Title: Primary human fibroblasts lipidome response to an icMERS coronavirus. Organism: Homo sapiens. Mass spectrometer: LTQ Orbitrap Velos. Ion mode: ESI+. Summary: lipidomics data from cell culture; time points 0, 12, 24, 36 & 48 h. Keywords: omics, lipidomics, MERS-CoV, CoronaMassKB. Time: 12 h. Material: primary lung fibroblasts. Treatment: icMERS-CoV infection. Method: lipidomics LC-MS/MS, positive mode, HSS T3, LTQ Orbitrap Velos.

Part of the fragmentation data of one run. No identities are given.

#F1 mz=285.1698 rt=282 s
239.1643 (999), 137.0595 (790), 151.0753 (697), 197.0805 (536), 285.1658 (535), 165.0909 (524), 151.1480 (495), 267.1585 (436), 183.0655 (364), 121.1010 (326), 107.0854 (318), 123.0806 (316), 221.1534 (278), 95.0852 (261), 155.0703 (255), 175.1482 (244), 211.1693 (243), 211.0960 (237), 179.0704 (237), 169.0859 (218), 109.1011 (206), 249.1496 (178), 119.0858 (177), 193.0865 (175), 133.1013 (171), 203.1422 (164), 161.1325 (162), 153.0912 (159), 149.1320 (158), 93.0694 (155), 109.0644 (155), 223.1705 (154), 165.0544 (153), 147.0810 (144), 179.1056 (141), 160.9776 (124)

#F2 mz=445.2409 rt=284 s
429.1559 (999), 371.3211 (994), 195.0370 (718), 253.1280 (382), 311.2159 (351), 313.2961 (243), 239.1299 (236), 181.0896 (215), 255.2559 (179), 385.4176 (151), 373.3610 (124), 355.3190 (119), 137.0619 (105), 387.2230 (90), 237.1116 (88), 428.2596 (81), 427.3416 (73), 235.2137 (68), 413.4947 (63), 197.0858 (54), 437.0060 (53), 297.2103 (53), 353.4151 (52), 382.3720 (52), 213.0993 (51), 357.2841 (50), 329.2661 (50), 140.1094 (47), 341.1153 (41), 307.2905 (41), 400.2007 (41), 409.0222 (37), 367.2782 (36), 186.9708 (32), 211.0761 (32), 389.1890 (30)

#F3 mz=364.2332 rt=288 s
346.2936 (999), 113.0519 (280), 290.1685 (256), 301.3056 (224), 319.3094 (181), 347.2628 (172), 111.1201 (157), 123.0255 (154), 126.9882 (146), 100.9716 (138), 99.0784 (127), 95.0684 (126), 195.1476 (107), 320.3775 (103), 283.1375 (101), 285.2881 (89), 291.1139 (79), 177.1551 (69), 305.2190 (65), 212.1888 (62), 258.3006 (61), 109.0347 (60), 155.1127 (59), 115.0013 (58), 145.0573 (53), 137.1573 (52), 167.2172 (49), 141.1012 (48), 251.2458 (47), 332.3254 (46), 266.3288 (45), 149.1661 (45), 249.2543 (43), 165.0017 (41), 250.1527 (40), 318.2875 (39)

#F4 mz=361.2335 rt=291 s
343.3177 (999), 316.3234 (565), 271.2905 (473), 155.0905 (395), 344.4011 (386), 270.2842 (350), 255.2072 (343), 347.9346 (285), 327.3404 (284), 269.2495 (214), 279.2459 (206), 298.2585 (203), 113.9890 (190), 311.2316 (172), 275.0705 (169), 183.9037 (161), 209.2557 (155), 127.1437 (153), 199.0392 (138), 178.1754 (134), 182.9322 (132), 229.2343 (131), 201.2448 (110), 128.9546 (109), 325.3593 (105), 250.2632 (96), 181.2007 (88), 195.2017 (80), 285.9495 (78), 179.1136 (74), 302.8788 (73), 221.1794 (71), 137.1007 (70), 261.3056 (58), 262.2711 (56), 217.1367 (54)

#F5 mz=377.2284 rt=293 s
209.1025 (999), 360.2560 (735), 210.1416 (463), 192.1619 (449), 280.2213 (317), 359.3570 (267), 256.0986 (182), 314.1907 (142), 296.2652 (128), 342.3297 (128), 297.3371 (125), 289.0849 (112), 164.9924 (106), 332.2885 (93), 197.0822 (85), 99.0851 (83), 279.2525 (80), 317.0143 (73), 228.0512 (67), 213.9767 (66), 319.1893 (65), 114.1422 (59), 361.1891 (57), 303.2408 (51), 323.2128 (51), 167.8850 (51), 222.0828 (47), 180.0587 (45), 341.3622 (42), 98.1184 (40), 267.2261 (40), 135.0234 (37), 278.1393 (36), 237.1363 (36), 202.2559 (35), 170.1841 (35)

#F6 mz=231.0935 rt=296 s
175.0678 (999), 213.1261 (746), 203.0873 (453), 173.1652 (406), 131.0501 (164), 119.0671 (157), 196.2520 (117), 107.0937 (112), 123.0277 (100), 207.1734 (83), 171.0848 (79), 201.1886 (72), 106.0316 (55), 121.0180 (48)

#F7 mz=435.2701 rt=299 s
418.1809 (999), 417.2201 (787), 389.3753 (561), 351.2357 (529), 334.2252 (394), 372.2585 (338), 393.1835 (319), 250.0468 (319), 325.0432 (304), 427.1520 (289), 375.1725 (268), 320.9845 (238), 371.3278 (225), 333.2492 (173), 400.4690 (159), 198.9513 (149), 291.0074 (135), 377.2255 (129), 315.1108 (128), 330.1509 (123), 322.9333 (121), 288.1802 (118), 399.4135 (118), 403.8130 (109), 390.3610 (106), 381.3317 (97), 324.3094 (93), 266.8809 (92), 337.0952 (87), 353.2431 (79), 141.1378 (78), 235.0504 (75), 197.0036 (75), 181.1850 (75), 208.9142 (73), 344.3429 (72)

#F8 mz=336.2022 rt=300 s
318.3228 (999), 273.2862 (710), 125.0548 (234), 290.3103 (138), 288.2133 (138), 121.1011 (129), 251.1900 (125), 221.2480 (114), 143.0026 (109), 95.0910 (108), 222.2759 (86), 278.2493 (84), 272.3222 (83), 277.1341 (79), 280.1695 (74), 113.0439 (68), 292.2641 (65), 97.0639 (57), 163.1280 (56), 149.0688 (53), 155.1420 (53), 248.2631 (51), 59.0235 (49), 208.0486 (45), 139.1423 (44), 105.0363 (36), 169.9473 (34), 235.1035 (32), 243.2483 (25)

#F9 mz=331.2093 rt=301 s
253.0086 (999), 313.3224 (716), 285.1407 (601), 271.1346 (312), 241.3064 (303), 254.9659 (241), 247.1971 (234), 239.2160 (234), 273.1565 (207), 296.1708 (183), 137.1803 (162), 215.1176 (154), 303.2690 (148), 286.1064 (142), 177.0332 (138), 314.1971 (130), 231.0278 (128), 219.1402 (127), 167.0946 (104), 233.0323 (96), 96.9134 (94), 114.0135 (93), 287.1349 (92), 170.1837 (84), 195.2079 (84), 193.1793 (82), 213.0114 (78), 249.1949 (78), 297.2876 (78), 201.1613 (76), 170.9756 (70), 235.1698 (69), 121.1357 (68), 229.1956 (66), 100.9685 (66), 197.0592 (66)

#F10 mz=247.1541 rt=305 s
229.2098 (999), 113.0923 (615), 219.1358 (171), 205.1633 (132), 201.2284 (125), 149.0681 (95), 173.1065 (86), 176.1230 (84), 177.0698 (83), 134.9718 (83), 203.2037 (74), 99.0023 (72), 161.0249 (62), 151.0966 (51), 211.1165 (44), 217.0995 (37), 133.0707 (34), 153.1781 (28), 139.0992 (27), 166.1668 (27), 187.1877 (26), 185.1815 (24)

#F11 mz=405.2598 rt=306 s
387.2892 (999), 330.3885 (459), 347.2451 (418), 388.1430 (381), 287.1854 (346), 360.1732 (341), 342.2761 (308), 331.2644 (263), 305.3411 (256), 319.9180 (252), 349.6502 (239), 386.4564 (228), 167.0874 (207), 345.3581 (207), 297.0673 (187), 383.0862 (174), 171.2139 (165), 222.1578 (164), 283.1927 (158), 245.1826 (158), 344.1876 (153), 139.0625 (152), 166.1155 (147), 285.1909 (147), 112.9931 (142), 176.2014 (130), 277.2921 (128), 215.1095 (126), 321.2316 (126), 369.1056 (126), 341.2362 (126), 329.1985 (114), 214.0267 (114), 151.0855 (113), 229.1393 (112), 112.0417 (105)

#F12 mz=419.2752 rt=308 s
401.3300 (999), 374.4278 (429), 402.4774 (320), 275.1470 (303), 345.2737 (255), 127.1404 (250), 298.8806 (213), 363.2075 (213), 293.2421 (211), 281.3277 (205), 329.2106 (178), 359.1086 (168), 227.1346 (167), 375.1888 (159), 209.1616 (155), 181.0548 (151), 197.1782 (143), 387.3279 (139), 285.2523 (135), 292.3197 (128), 355.2740 (116), 153.1661 (116), 303.2828 (112), 331.2899 (111), 295.0901 (110), 239.1884 (105), 372.7824 (104), 305.0201 (102), 269.1887 (98), 265.3059 (96), 235.2020 (96), 257.2016 (93), 233.1655 (88), 304.2447 (83), 325.1962 (80), 213.1096 (76)

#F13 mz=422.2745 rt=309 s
225.1964 (999), 198.1490 (417), 128.9532 (333), 311.3405 (138), 274.3212 (136), 139.8916 (134), 106.8602 (129)

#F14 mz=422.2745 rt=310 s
404.3468 (999), 359.1855 (776), 341.0775 (774), 387.2635 (731), 362.2712 (619), 364.2719 (598), 209.1319 (518), 405.2557 (505), 111.0974 (490), 377.3471 (480), 127.0527 (442), 112.9901 (416), 390.3094 (415), 237.1349 (396), 261.1965 (376), 348.2226 (374), 329.2213 (357), 191.0697 (351), 124.9477 (339), 225.2104 (321), 128.9186 (288), 355.0894 (281), 123.1241 (267), 159.0396 (261), 327.2110 (258), 154.9078 (248), 115.0727 (240), 385.9940 (221), 227.0413 (201), 325.2769 (186), 165.0806 (186), 216.2323 (176), 301.2085 (175), 292.1864 (173), 119.0806 (168), 267.1731 (167)

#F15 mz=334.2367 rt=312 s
316.1844 (999), 171.1075 (177), 271.2513 (157), 288.3133 (141), 289.2681 (131), 317.1689 (125), 110.1333 (104), 137.0376 (78), 169.0888 (70), 139.8280 (64), 152.9922 (59), 231.1733 (58), 207.2332 (50), 139.1764 (49), 195.1519 (46), 267.1411 (43), 285.2065 (41), 99.1020 (36), 148.9962 (34), 225.0628 (32), 325.6893 (31), 155.0323 (30), 247.2531 (30), 299.1902 (27), 198.0288 (27), 112.9752 (25), 157.1074 (23), 229.1063 (23), 318.2489 (23), 244.0331 (22), 183.0977 (22), 302.2335 (21)

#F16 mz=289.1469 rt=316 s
271.2164 (999), 106.0934 (688), 231.0989 (473), 228.1834 (451), 227.2135 (209), 243.2927 (198), 257.1615 (148), 260.1617 (146), 184.8271 (126), 272.1665 (106), 193.0393 (103), 171.1898 (98), 107.0473 (94), 152.1750 (91), 253.1128 (87), 261.1112 (76), 211.1932 (70), 229.1793 (63), 219.0495 (57), 135.1780 (57), 167.1475 (49), 233.2754 (43), 210.1790 (39), 111.1271 (38), 161.0539 (37), 247.2280 (34), 179.2083 (33), 123.0938 (28), 254.2315 (25)

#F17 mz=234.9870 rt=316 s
234.9867 (999), 109.0049 (610), 170.9973 (563), 172.9944 (548), 217.0861 (495), 149.0597 (144), 135.0206 (136), 179.1063 (128), 128.9536 (116), 149.0237 (103), 217.1225 (95), 189.0915 (76), 179.0710 (69), 189.1284 (64), 175.1118 (57), 193.0863 (52), 161.0969 (49), 207.1035 (47), 217.1597 (45), 206.1268 (42), 167.0340 (41), 193.1212 (35), 177.1276 (34), 177.0900 (31), 113.0606 (30), 151.0734 (30), 123.0803 (28), 193.1591 (27), 161.1321 (25)

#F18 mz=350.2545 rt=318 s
332.3000 (999), 333.2666 (352), 292.2937 (295), 290.1891 (135), 208.9691 (131), 318.1704 (89), 99.0136 (88), 127.0840 (87), 287.0711 (87), 150.9791 (86), 269.1728 (81), 97.0740 (74), 215.0988 (63), 121.0710 (54), 271.2221 (49), 303.2632 (47), 148.1199 (41), 124.9886 (41), 217.1118 (39), 289.1629 (39), 315.3174 (35), 306.2313 (34), 278.2304 (32), 273.1636 (31), 156.9768 (30), 336.2676 (29), 249.3081 (27), 212.7544 (24), 294.2766 (22), 220.1213 (21), 266.2159 (21)

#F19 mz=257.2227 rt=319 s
240.1634 (999), 239.1450 (376), 159.1039 (142), 215.2682 (95), 197.1388 (86), 137.0885 (77), 183.2033 (68), 140.1645 (66), 208.9983 (53), 211.0889 (52), 142.9409 (45), 167.1190 (41), 147.1735 (41), 212.0011 (37), 216.1299 (36), 229.1507 (31), 189.1128 (29), 111.1315 (26), 181.2283 (26), 139.0456 (23), 242.9873 (21), 199.0268 (21)

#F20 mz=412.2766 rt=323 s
182.1237 (999), 367.2375 (359), 395.3599 (203), 227.1237 (118), 394.3912 (72), 281.2146 (46), 209.1017 (46), 140.1042 (42), 301.1416 (38), 279.1576 (35), 309.2497 (31), 352.2107 (29), 385.1451 (27), 351.3537 (25), 316.0892 (24), 327.0501 (24), 412.2772 (24), 280.0089 (23)

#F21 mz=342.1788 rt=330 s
297.3048 (999), 325.2727 (665), 324.2991 (514), 239.7577 (220), 279.2551 (200), 296.3195 (146), 292.3486 (135), 226.2381 (127), 113.1052 (120), 138.0414 (119), 270.0770 (114), 251.2380 (108), 184.2135 (103), 257.1380 (100), 166.1126 (90), 290.2935 (78), 245.1393 (75), 93.1115 (75), 258.1198 (69), 122.9284 (65), 310.8002 (61), 157.0270 (59), 152.1018 (59), 133.0980 (55), 202.2278 (44), 169.0960 (43), 195.1499 (40), 327.1466 (38), 299.2667 (37), 326.3204 (35), 254.2747 (33), 237.1109 (32), 106.9577 (27), 241.2387 (26)

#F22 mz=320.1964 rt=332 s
303.2823 (999), 302.2257 (690), 157.1268 (237), 237.2032 (149), 246.1552 (140), 181.1105 (135), 207.1194 (134), 244.2285 (131), 236.1974 (131), 267.2342 (129), 135.1573 (125), 151.0383 (117), 274.2696 (117), 221.2487 (116), 234.2199 (100), 224.8959 (99), 240.2450 (73), 253.2620 (72), 217.1062 (65), 262.2969 (64), 127.0816 (64), 99.0440 (60), 163.9661 (55), 257.1794 (53), 114.0234 (51), 284.9615 (50), 300.7080 (47), 219.2744 (47), 172.1273 (46), 157.9610 (45), 155.1902 (42), 109.0683 (41), 133.1385 (40), 165.0485 (39), 241.2705 (31), 123.0624 (31)

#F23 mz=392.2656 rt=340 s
292.2020 (999), 308.2161 (667), 307.2124 (426), 374.2632 (308), 290.2053 (219), 289.2040 (164), 149.0234 (149), 373.2586 (87), 123.0799 (50), 150.0261 (48), 274.8094 (40), 340.6739 (38), 355.2346 (36), 171.0884 (35), 112.0560 (35), 374.7377 (34)

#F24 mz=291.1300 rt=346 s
273.2546 (999), 245.2734 (155), 274.2309 (132), 231.2581 (113), 209.0988 (87), 249.1762 (71), 255.2703 (66), 163.0568 (52), 191.1895 (48), 149.1431 (44), 256.2808 (43), 167.0465 (43), 215.1630 (42), 259.2859 (32), 263.2701 (32), 151.0970 (28), 221.2256 (28), 169.1098 (24), 179.1809 (22), 201.1939 (22), 137.0967 (22), 193.1697 (22), 136.1075 (20)

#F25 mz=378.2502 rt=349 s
360.2278 (999), 292.2021 (354), 332.2328 (73), 277.1548 (59), 211.1230 (47), 193.1127 (37), 192.1087 (35), 210.1202 (29), 191.1057 (26), 140.1434 (23)

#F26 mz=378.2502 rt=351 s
292.1804 (999), 360.2630 (661), 361.2831 (152), 209.1903 (143), 211.1476 (133), 210.0759 (130), 343.2390 (99), 315.2508 (77), 333.3172 (66), 98.9518 (43), 341.2849 (32), 320.2837 (26), 157.0636 (25), 215.1408 (24), 273.3427 (21), 155.2012 (21), 262.1325 (21)

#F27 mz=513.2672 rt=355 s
513.2685 (999), 269.1005 (118), 441.2095 (91), 413.1789 (91), 164.9203 (83), 267.1200 (55), 194.0625 (53), 391.4611 (50), 338.8851 (48), 369.2343 (47), 109.8427 (45), 301.7949 (44), 315.3753 (43), 257.2992 (42), 169.1113 (41), 206.9899 (41), 423.2487 (38), 221.9257 (34)

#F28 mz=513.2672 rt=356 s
496.4344 (999), 495.2928 (536), 437.2897 (158), 309.2527 (110), 164.1183 (103), 429.3049 (85), 271.2731 (74), 409.4770 (73), 381.2982 (72), 258.2100 (71), 413.1956 (68), 455.4937 (67), 453.2161 (62), 177.0620 (60), 367.3499 (52), 193.0737 (51), 439.1972 (49), 269.2121 (48), 229.1846 (47), 267.2622 (45), 505.0921 (44), 468.3534 (43), 451.2054 (42), 257.2556 (42), 355.3813 (41), 325.2505 (41), 397.3306 (41), 403.2973 (36), 314.1809 (35), 390.4132 (34), 450.3871 (34), 478.4318 (34), 435.3613 (32), 477.1929 (32), 133.0038 (31), 449.2532 (29)

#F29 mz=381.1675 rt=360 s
363.2890 (999), 336.3169 (928), 335.3277 (440), 304.2994 (427), 364.3642 (353), 321.2052 (217), 349.1239 (129), 362.4202 (117), 283.3145 (115), 334.3757 (93), 179.0575 (76), 294.3112 (75), 345.2325 (73), 195.1086 (69), 279.1053 (61), 250.1954 (61), 323.2189 (60), 281.1409 (60), 209.1445 (56), 211.1655 (54), 293.1891 (51), 350.3765 (50), 193.1884 (48), 145.0271 (47), 338.1346 (47), 210.2677 (46), 153.8429 (44), 221.1905 (44), 185.1178 (40), 322.3178 (40), 219.2083 (38), 119.0594 (37), 337.2706 (37), 295.9503 (36), 239.1165 (36), 228.0621 (35)

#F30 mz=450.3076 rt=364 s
394.2384 (999), 392.3029 (746), 433.3062 (399), 393.2119 (342), 432.4795 (234), 405.3016 (187), 387.3242 (179), 415.3911 (149), 390.2384 (108), 361.2261 (92), 414.7690 (60), 213.1653 (51), 331.2011 (48), 353.3173 (43), 283.2797 (41), 357.3268 (40), 345.3719 (36), 418.4320 (35), 292.2630 (35), 402.4355 (34), 362.3311 (31), 137.0017 (31), 291.3503 (30), 329.3391 (30), 395.2496 (28), 133.0618 (27), 417.2515 (26), 197.2120 (25), 330.1921 (25), 267.2357 (24), 97.0756 (24), 201.2433 (24), 124.9901 (22), 215.2428 (22), 386.2945 (21)

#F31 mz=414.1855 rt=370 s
229.0802 (999), 209.1172 (264), 135.0804 (53), 228.0865 (45), 227.0837 (34)

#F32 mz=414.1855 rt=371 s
397.1499 (999), 229.0107 (950), 209.0458 (207), 396.3676 (90), 228.0328 (57), 227.1124 (38), 395.1064 (22), 369.0583 (21)

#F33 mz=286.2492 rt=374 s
269.2791 (999), 268.2702 (727), 251.0707 (284), 226.9863 (160), 230.2553 (152), 254.2034 (110), 244.1845 (108), 172.1453 (81), 212.1835 (74), 153.0886 (70), 119.0098 (66), 163.1428 (63), 197.2480 (61), 135.0993 (59), 237.2663 (49), 208.2655 (38), 101.0998 (34), 168.0359 (29), 271.0485 (28), 258.2682 (24), 114.0876 (21), 266.1963 (21)

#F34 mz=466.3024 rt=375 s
381.1649 (999), 448.3168 (289), 449.3070 (244), 421.2812 (125), 408.3442 (65), 419.3988 (53), 393.3871 (45), 382.2506 (43), 403.2692 (39), 156.9275 (34), 379.3050 (29), 177.0985 (28), 458.2592 (25), 406.3016 (25), 394.3192 (23), 231.1873 (22), 447.4469 (22), 149.0593 (20)

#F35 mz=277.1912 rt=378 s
259.1995 (999), 203.0670 (265), 231.2220 (238), 205.1424 (162), 217.1100 (140), 221.0923 (130), 235.2167 (119), 149.0905 (116), 247.1792 (86), 241.1480 (85), 155.0728 (66), 177.0769 (63), 219.1343 (60), 195.1108 (53), 215.1075 (48), 193.1129 (46), 237.0299 (44), 245.1971 (38), 260.2004 (38), 165.1417 (36), 121.1205 (34), 146.0862 (34), 137.0546 (29), 147.0806 (28), 112.9455 (28), 194.1546 (25), 161.0779 (25), 175.1014 (24), 181.1484 (24), 249.1755 (23), 171.0137 (23), 179.0410 (23), 242.2052 (22), 151.0308 (22), 139.0657 (21), 125.0274 (20)

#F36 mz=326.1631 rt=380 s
308.2717 (999), 309.2831 (591), 281.1675 (473), 266.1794 (402), 243.0836 (370), 250.9447 (331), 291.2107 (279), 183.0482 (222), 267.1259 (204), 253.1488 (169), 225.2256 (164), 307.3627 (154), 282.1874 (153), 219.1177 (107), 290.2439 (102), 141.0579 (102), 264.1726 (101), 172.1556 (92), 240.1833 (83), 252.1795 (81), 283.3080 (73), 130.9244 (73), 268.1641 (66), 242.2632 (62), 221.1792 (58), 126.9137 (54), 155.0050 (53), 273.2558 (53), 170.0864 (52), 236.1079 (51), 247.1780 (50), 154.1602 (50), 224.1747 (49), 253.9719 (48), 93.9935 (47), 293.1764 (39)

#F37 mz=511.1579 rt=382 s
493.4373 (999), 476.3799 (869), 499.9230 (839), 453.2672 (810), 494.3686 (576), 451.1884 (445), 397.2283 (382), 377.3188 (343), 373.3291 (336), 502.4148 (280), 371.2534 (268), 409.7436 (254), 323.1299 (235), 199.1413 (233), 379.3197 (227), 372.2895 (223), 393.2323 (220), 426.3332 (215), 265.3107 (212), 417.3364 (211), 365.2737 (209), 435.1071 (202), 473.4759 (191), 466.4546 (187), 447.4124 (185), 483.7879 (180), 333.2535 (156), 467.3265 (152), 304.3386 (137), 279.2843 (137), 463.2056 (132), 142.9818 (132), 296.1656 (131), 381.2812 (125), 369.1009 (117), 380.1187 (114)

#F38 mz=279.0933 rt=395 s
205.0488 (999), 261.2826 (382), 149.0505 (289), 243.1532 (74), 219.2320 (55), 262.1873 (45), 223.1768 (43), 166.9467 (37), 123.0739 (36), 109.1023 (33), 151.1110 (32), 233.1788 (29), 251.2905 (25), 221.2368 (25)

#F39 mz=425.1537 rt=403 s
408.2947 (999), 407.3973 (286), 390.2723 (245), 367.3410 (154), 323.1004 (122), 365.3020 (65), 210.0509 (49), 351.2619 (48), 289.1301 (46), 380.1403 (45), 337.3122 (45), 392.7640 (42), 253.0049 (38), 217.1866 (38), 379.2312 (37), 409.1120 (35), 235.1867 (30), 116.9826 (30), 339.1318 (29), 193.1481 (27), 362.3303 (27), 405.3504 (26), 278.2329 (22), 295.2311 (20), 391.3660 (20)

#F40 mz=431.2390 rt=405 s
387.2732 (999), 413.3651 (696), 414.2882 (564), 386.3492 (478), 342.2174 (404), 318.9844 (320), 320.9226 (300), 371.2910 (267), 311.2382 (188), 373.3077 (131), 343.2977 (124), 399.3727 (115), 385.3694 (95), 339.3023 (94), 369.2618 (71), 264.2526 (66), 395.3999 (66), 329.3138 (65), 127.8252 (64), 208.2336 (63), 372.3740 (60), 330.2493 (60), 208.9598 (60), 361.1646 (59), 422.4763 (59), 255.2258 (58), 357.3115 (57), 281.1305 (53), 297.2007 (52), 167.0885 (49), 341.0100 (48), 131.0276 (48), 370.2834 (48), 403.3002 (48), 312.3021 (47), 355.3850 (46)
